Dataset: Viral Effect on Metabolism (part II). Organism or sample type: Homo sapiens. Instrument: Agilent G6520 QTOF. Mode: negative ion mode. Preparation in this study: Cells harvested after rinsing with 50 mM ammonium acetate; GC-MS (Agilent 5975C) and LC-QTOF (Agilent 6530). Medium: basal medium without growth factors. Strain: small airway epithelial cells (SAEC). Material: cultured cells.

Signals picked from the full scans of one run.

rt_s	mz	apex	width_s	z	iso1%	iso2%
590	693.028	1.7e3	10	-	-	-
590	695.023	1.6e3	13	-	-	-
590	168.965	1.4e3	12	-	-	-
590	458.974	1.4e3	10	-	-	-
590	187.991	1.3e3	24	-	-	-
590	651.295	1.1e3	12	-	-	-
590	480.965	1.0e3	21	-	-	-
590	301.092	9.8e2	5	-	-	-
591	446.075	1.7e3	24	-	-	-
591	706.151	1.7e3	18	-	-	-
591	460.970	1.1e3	6	-	-	-
591	333.005	9.7e2	5	-	-	-
592	429.043	2.8e3	11	-	-	-
592	461.113	2.1e3	10	-	-	-
592	401.021	2.0e3	5	-	-	-
592	895.148	1.7e3	8	-	-	-
592	335.057	1.7e3	9	-	-	-
592	719.054	1.5e3	9	-	-	-
592	897.151	1.4e3	10	-	-	-
592	111.006	1.4e3	12	-	-	-
592	459.051	1.4e3	23	-	-	-
592	513.028	1.3e3	8	-	-	-
592	706.145	1.3e3	11	-	-	-
592	233.004	1.3e3	10	-	-	-
592	231.060	1.2e3	28	-	-	-
592	491.143	1.1e3	7	-	-	-
592	208.957	1.0e3	5	-	-	-
593	359.024	2.5e3	11	-	-	-
593	399.033	2.2e3	22	-	-	-
593	610.188	1.7e3	11	-	-	-
593	253.030	1.4e3	13	-	-	-
593	667.144	1.3e3	9	-	-	-
593	689.123	1.2e3	8	-	-	-
593	966.233	1.1e3	20	-	-	-
593	910.379	1.1e3	11	-	-	-
593	659.109	9.5e2	24	-	-	-
593	483.013	9.4e2	6	-	-	-
594	422.995	2.3e3	20	-	-	-
594	419.076	1.8e3	9	-	-	-
594	1021.337	1.6e3	18	-	-	-
594	172.027	1.3e3	13	-	-	-
594	387.051	1.2e3	6	-	-	-
594	424.991	1.2e3	22	-	-	-
594	190.993	1.2e3	11	-	-	-
594	491.139	1.1e3	8	-	-	-
594	233.001	1.1e3	12	-	-	-
594	979.130	1.1e3	5	-	-	-
594	129.089	1.1e3	23	-	-	-
594	206.993	9.9e2	6	-	-	-
594	448.069	9.6e2	25	-	-	-
595	477.049	2.0e3	12	-	-	-
595	683.076	1.9e3	10	-	-	-
595	581.163	1.7e3	4	-	-	-
595	943.160	1.5e3	14	-	-	-
595	493.128	1.0e3	23	-	-	-
596	453.089	2.6e3	12	-	-	-
596	869.264	1.4e3	10	-	-	-
596	751.220	1.2e3	12	-	-	-
597	715.150	2.4e3	10	-	-	-
597	1097.272	2.0e3	22	1	53	69
597	923.166	1.5e3	41	-	-	-
597	387.042	1.4e3	7	-	-	-
597	337.105	1.1e3	5	-	-	-
597	713.175	1.0e3	11	-	-	-
597	599.096	1.0e3	14	-	-	-
598	921.181	2.3e3	13	-	-	-
598	931.360	1.9e3	46	-	-	-
598	649.194	1.4e3	11	-	-	-
598	891.244	1.3e3	13	-	-	-
598	1181.255	1.3e3	19	-	-	-
598	737.131	1.2e3	12	-	-	-
598	537.077	1.1e3	10	-	-	-
598	412.204	1.0e3	35	-	-	-
598	410.981	1.0e3	5	-	-	-
598	729.111	1.0e3	4	-	-	-
599	301.087	1.8e3	7	-	-	-
599	965.136	9.9e2	20	-	-	-
599	663.361	9.3e2	23	-	-	-
600	1183.246	1.0e3	36	-	-	-
600	481.033	9.3e2	12	-	-	-
601	432.086	1.9e3	8	-	-	-
601	434.187	1.8e3	39	-	-	-
601	154.945	1.4e3	10	-	-	-
601	692.169	1.0e3	10	-	-	-
601	775.224	9.9e2	12	-	-	-
602	201.031	1.8e3	10	-	-	-
602	780.028	1.2e3	255	-	-	-
602	417.067	1.1e3	12	-	-	-
602	1078.276	9.7e2	10	-	-	-
602	94.981	9.7e2	4	-	-	-
602	706.142	9.4e2	7	-	-	-
603	357.031	2.6e3	9	-	-	-
603	715.243	2.0e3	37	1	43	-
603	651.298	1.3e3	30	-	-	-
603	705.061	1.1e3	23	-	-	-
603	1035.298	1.0e3	6	-	-	-
603	595.140	1.0e3	16	-	-	-
603	754.160	9.3e2	23	-	-	-
604	219.081	1.3e3	43	-	-	-
604	840.244	1.2e3	10	-	-	-
604	286.099	1.0e3	11	-	-	-
605	953.345	2.0e3	34	-	-	-
605	405.138	1.5e3	37	-	-	-
605	219.084	1.3e3	18	-	-	-
605	619.115	1.0e3	10	-	-	-
605	367.041	1.0e3	14	-	-	-
606	799.225	1.2e3	37	-	-	-
607	195.086	2.1e3	18	-	-	-
607	178.056	1.7e3	31	-	-	-
607	765.162	1.6e3	27	-	-	-
607	515.163	1.5e3	12	-	-	-
607	975.325	1.3e3	27	-	-	-
607	368.978	1.0e3	16	-	-	-
608	435.124	2.1e3	20	-	-	-
608	650.302	2.0e3	42	-	-	-
608	436.125	1.3e3	40	-	-	-
608	649.100	1.1e3	11	-	-	-
609	945.214	2.4e3	32	-	-	-
609	508.065	1.3e3	25	-	-	-
609	435.178	1.1e3	6	-	-	-
609	537.151	1.0e3	26	-	-	-
610	1169.457	1.7e3	38	-	-	-
610	456.190	1.2e3	31	-	-	-
610	448.053	1.0e3	20	-	-	-
610	439.050	9.8e2	37	-	-	-
610	932.365	9.5e2	32	-	-	-
610	623.142	9.3e2	19	-	-	-
611	455.166	2.9e3	41	-	-	-
611	543.134	2.4e3	39	-	-	-
611	305.073	1.6e3	18	-	-	-
611	909.178	1.5e3	8	-	-	-
611	337.104	1.4e3	10	-	-	-
611	837.473	1.4e3	20	-	-	-
611	341.243	1.1e3	14	-	-	-
611	708.123	1.0e3	12	-	-	-
611	1036.222	9.6e2	10	-	-	-
612	514.144	1.5e3	39	-	-	-
612	286.971	1.4e3	18	-	-	-
612	943.208	1.0e3	4	-	-	-
613	501.169	3.0e3	33	-	-	-
613	515.168	1.9e3	7	-	-	-
613	417.069	1.5e3	23	-	-	-
613	1027.216	1.2e3	17	-	-	-
613	1035.310	1.2e3	15	-	-	-
613	968.202	1.1e3	11	-	-	-
613	768.149	9.9e2	10	-	-	-
613	866.218	9.5e2	32	-	-	-
614	581.170	2.8e3	31	-	-	-
614	662.176	2.1e3	38	-	-	-
614	518.188	1.8e3	9	-	-	-
614	485.097	1.0e3	21	-	-	-
614	1121.314	9.6e2	22	-	-	-
614	1126.296	9.5e2	29	-	-	-
615	946.220	1.2e3	27	1	67	-
615	1099.300	1.1e3	13	-	-	-
615	1170.436	9.7e2	16	-	-	-
616	997.350	2.1e3	41	-	-	-
616	801.216	2.0e3	39	-	-	-
616	258.057	1.6e3	50	-	-	-
616	1168.319	1.5e3	27	-	-	-
616	236.078	1.5e3	19	-	-	-
616	1099.313	1.2e3	18	-	-	-
616	691.380	1.1e3	26	-	-	-
616	225.080	1.0e3	44	-	-	-
617	1021.330	1.7e3	41	-	-	-
617	910.381	1.3e3	21	-	-	-
618	1125.296	2.1e3	34	-	-	-
618	921.238	1.5e3	16	-	-	-
618	236.075	1.4e3	27	-	-	-
618	174.106	1.2e3	49	-	-	-
619	390.115	1.7e3	43	-	-	-
619	1027.226	1.3e3	10	-	-	-
619	152.036	1.2e3	21	-	-	-
619	286.103	1.1e3	13	-	-	-
620	535.126	2.6e3	40	-	-	-
620	743.178	2.1e3	37	-	-	-
620	281.098	2.0e3	27	-	-	-
620	322.088	1.9e3	40	-	-	-
620	943.210	1.3e3	9	-	-	-
620	619.117	1.2e3	17	-	-	-
620	623.136	1.1e3	21	-	-	-
620	595.147	1.1e3	14	-	-	-
620	775.227	1.0e3	9	-	-	-
621	335.067	3.0e3	37	-	-	-
621	515.160	1.9e3	16	-	-	-
621	1147.277	1.7e3	30	-	-	-
621	172.005	1.4e3	23	-	-	-
622	1124.299	3.0e3	34	-	-	-
622	767.143	3.0e3	36	-	-	-
622	470.117	2.1e3	38	1	30	-
622	967.192	2.1e3	33	-	-	-
622	492.100	1.5e3	35	-	-	-
622	663.169	1.3e3	30	-	-	-
622	1055.286	1.1e3	31	-	-	-
622	838.467	1.0e3	12	-	-	-
623	908.262	2.8e3	34	1	43	-
623	795.204	1.6e3	36	-	-	-
623	270.944	1.4e3	7	-	-	-
623	1027.213	1.0e3	6	-	-	-
624	403.095	2.7e3	36	-	-	-
624	879.190	1.4e3	35	-	-	-
624	1169.265	1.1e3	15	-	-	-
624	205.061	1.1e3	22	-	-	-
624	211.057	1.1e3	24	-	-	-
624	1139.269	9.9e2	15	-	-	-
625	1146.282	2.2e3	34	-	-	-
625	686.143	2.1e3	37	-	-	-
625	930.254	1.9e3	35	-	-	-
625	201.029	1.7e3	42	-	-	-
625	849.145	1.3e3	38	1	57	-
625	217.082	9.7e2	25	-	-	-
626	1167.260	3.0e3	33	-	-	-
626	359.030	2.1e3	33	-	-	-
626	357.043	2.0e3	16	-	-	-
626	130.045	2.0e3	44	-	-	-
626	649.098	1.6e3	25	-	-	-
626	479.179	1.4e3	10	-	-	-
626	341.242	1.1e3	14	-	-	-
626	901.169	1.0e3	31	-	-	-
627	565.103	3.0e3	41	1	25	-
627	729.102	2.6e3	35	1	26	-
627	587.084	1.8e3	35	-	-	-
627	1189.243	1.6e3	32	-	-	-
627	789.120	1.5e3	38	-	-	-
627	768.141	1.1e3	14	-	-	-
627	648.341	9.7e2	25	-	-	-
627	969.172	9.2e2	7	-	-	-
628	611.043	2.5e3	16	-	-	-
628	991.164	2.3e3	35	1	46	-
628	692.158	1.5e3	35	-	-	-
628	776.141	1.4e3	19	-	-	-
628	315.041	1.3e3	23	-	-	-
628	754.070	1.2e3	16	-	-	-
628	493.117	1.2e3	8	-	-	-
628	531.215	9.7e2	24	-	-	-
628	670.362	9.2e2	18	-	-	-
629	1013.146	2.4e3	28	-	-	-
629	704.371	2.4e3	36	-	-	-
629	865.467	2.0e3	35	-	-	-
629	929.161	1.9e3	36	-	-	-
629	313.080	1.6e3	46	-	-	-
629	719.398	1.6e3	34	-	-	-
629	448.044	1.5e3	26	-	-	-
629	253.073	1.3e3	47	-	-	-
629	909.177	1.3e3	11	-	-	-
629	1014.209	1.1e3	9	-	-	-
629	835.066	1.0e3	14	-	-	-
629	441.037	9.7e2	18	-	-	-
629	867.451	9.5e2	33	-	-	-
629	404.093	9.4e2	6	-	-	-
630	424.080	2.3e3	42	-	-	-
630	518.183	1.9e3	45	-	-	-
630	690.388	1.8e3	40	-	-	-
630	641.090	1.6e3	39	-	-	-
630	463.067	1.5e3	10	-	-	-
630	715.407	1.4e3	31	-	-	-
630	821.206	1.1e3	39	-	-	-
630	523.030	1.1e3	11	-	-	-
630	747.054	1.1e3	6	-	-	-
630	1119.115	1.1e3	9	-	-	-
630	747.412	1.0e3	27	-	-	-
631	451.161	2.7e3	46	-	-	-
631	687.099	2.4e3	13	-	-	-
631	837.477	2.1e3	30	1	56	-
631	1035.124	2.0e3	14	-	-	-
631	357.038	1.8e3	5	-	-	-
631	705.386	1.6e3	38	-	-	-
631	633.299	1.5e3	43	-	-	-
631	691.386	1.5e3	20	-	-	-
631	382.069	1.4e3	40	-	-	-
631	943.017	1.3e3	10	-	-	-
631	754.154	1.3e3	12	-	-	-
631	703.383	1.2e3	34	-	-	-
631	838.469	1.1e3	9	-	-	-
631	504.990	1.1e3	18	-	-	-
631	716.390	1.1e3	15	-	-	-
631	755.060	1.0e3	11	-	-	-
631	689.081	9.7e2	13	-	-	-
631	449.039	9.3e2	15	-	-	-
632	538.042	2.3e3	16	-	-	-
632	688.372	2.1e3	37	-	-	-
632	859.029	2.0e3	12	-	-	-
632	663.379	2.0e3	30	1	44	-
632	717.398	1.8e3	38	-	-	-
632	527.148	1.6e3	19	-	-	-
632	463.000	1.5e3	11	-	-	-
632	745.419	1.5e3	25	-	-	-
632	674.358	1.5e3	29	1	59	86
632	866.455	1.3e3	26	-	-	-
632	813.083	1.3e3	25	-	-	-
632	730.388	1.2e3	37	-	-	-
632	647.342	1.2e3	13	-	-	-
632	583.109	1.2e3	19	-	-	-
632	371.076	1.2e3	46	-	-	-
632	646.352	1.0e3	39	-	-	-
632	523.037	1.0e3	24	-	-	-
632	769.045	9.7e2	6	-	-	-
633	553.003	2.9e3	19	1	32	-
633	793.056	2.9e3	15	1	33	-
633	516.062	2.7e3	14	-	-	-
633	419.053	2.6e3	34	-	-	-
633	731.407	1.9e3	26	1	60	58
633	365.265	1.3e3	142	-	-	-
633	964.992	1.3e3	10	-	-	-
633	798.126	1.2e3	17	-	-	-
633	382.995	1.1e3	5	-	-	-
633	548.216	1.1e3	35	-	-	-
633	472.065	1.0e3	10	-	-	-
633	658.966	1.0e3	22	-	-	-
633	401.018	9.5e2	8	-	-	-
633	662.352	9.4e2	20	-	-	-
634	590.253	2.3e3	45	1	44	-
634	527.143	1.8e3	15	-	-	-
634	671.067	1.7e3	34	-	-	-
634	528.958	1.5e3	25	-	-	-
634	672.373	1.5e3	44	-	-	-
634	644.010	1.4e3	14	-	-	-
634	718.392	1.4e3	25	-	-	-
634	561.129	1.4e3	28	-	-	-
634	359.083	1.2e3	11	-	-	-
634	705.051	1.1e3	6	3	153	-
635	421.008	1.5e3	19	-	-	-
635	722.924	1.3e3	16	-	-	-
635	525.009	1.1e3	13	-	-	-
635	729.398	1.0e3	19	-	-	-
636	387.025	3.0e3	48	-	-	-
636	547.210	3.0e3	46	-	-	-
636	682.929	2.5e3	21	-	-	-
636	359.026	1.9e3	14	-	-	-
636	592.980	1.9e3	12	-	-	-
636	277.087	1.3e3	36	-	-	-
636	788.898	1.2e3	18	-	-	-
637	314.023	1.9e3	18	-	-	-
637	238.956	1.3e3	11	-	-	-
637	676.921	1.2e3	22	-	-	-
637	292.041	1.1e3	39	-	-	-
637	530.962	1.0e3	22	-	-	-
638	660.948	2.6e3	22	-	-	-
638	178.058	1.8e3	48	-	-	-
638	247.983	1.8e3	31	-	-	-
638	151.025	1.1e3	8	-	-	-
638	544.976	9.8e2	8	-	-	-
639	427.015	2.3e3	18	-	-	-
639	492.987	2.3e3	35	-	-	-
639	563.321	1.7e3	18	-	-	-
639	578.022	1.6e3	17	-	-	-
639	482.871	1.5e3	18	-	-	-
639	526.968	1.3e3	23	-	-	-
639	616.957	1.2e3	20	-	-	-
639	511.998	1.2e3	14	-	-	-
639	354.012	1.1e3	13	-	-	-
639	512.984	1.1e3	10	-	-	-
639	556.943	1.0e3	11	-	-	-
639	908.054	1.0e3	26	-	-	-
639	516.852	1.0e3	32	-	-	-
639	354.120	1.0e3	15	-	-	-
639	754.435	1.0e3	16	-	-	-
640	337.984	1.3e3	15	-	-	-
640	411.988	1.1e3	38	-	-	-
640	574.976	1.0e3	18	-	-	-
640	756.411	9.8e2	13	1	76	-
641	190.009	3.1e3	20	-	-	-
641	361.945	2.8e3	16	-	-	-
641	295.973	2.6e3	17	-	-	-
641	301.052	1.9e3	29	-	-	-
641	581.359	1.4e3	25	-	-	-
641	279.058	1.4e3	23	-	-	-
641	156.986	1.3e3	11	-	-	-
641	272.011	1.2e3	15	-	-	-
641	634.924	9.9e2	13	-	-	-
642	516.950	2.0e3	35	-	-	-
642	467.907	1.6e3	17	-	-	-
642	177.986	1.2e3	16	-	-	-
642	337.106	1.0e3	13	-	-	-
642	367.118	1.0e3	17	-	-	-
642	178.984	9.6e2	17	-	-	-
643	580.345	1.9e3	17	-	-	-
643	401.935	1.7e3	18	-	-	-
643	304.934	1.5e3	28	-	-	-
643	422.992	1.4e3	17	-	-	-
643	652.789	1.4e3	32	-	-	-
643	605.997	1.2e3	79	-	-	-
643	360.995	1.2e3	11	-	-	-
643	365.258	1.1e3	10	-	-	-
643	498.898	1.0e3	17	-	-	-
643	574.992	9.7e2	13	-	-	-
643	462.991	9.2e2	11	-	-	-
644	532.969	1.6e3	8	-	-	-
644	339.040	1.6e3	104	-	-	-
644	246.001	1.3e3	22	-	-	-
644	556.793	1.3e3	40	-	-	-
644	277.020	1.2e3	14	-	-	-
644	534.813	1.1e3	11	-	-	-
644	435.949	9.6e2	16	-	-	-
645	450.976	3.1e3	37	-	-	-
645	99.006	3.0e3	61	-	-	-
645	474.943	2.3e3	22	-	-	-
645	427.007	2.0e3	8	-	-	-
645	330.982	1.6e3	74	-	-	-
645	512.978	1.3e3	25	-	-	-
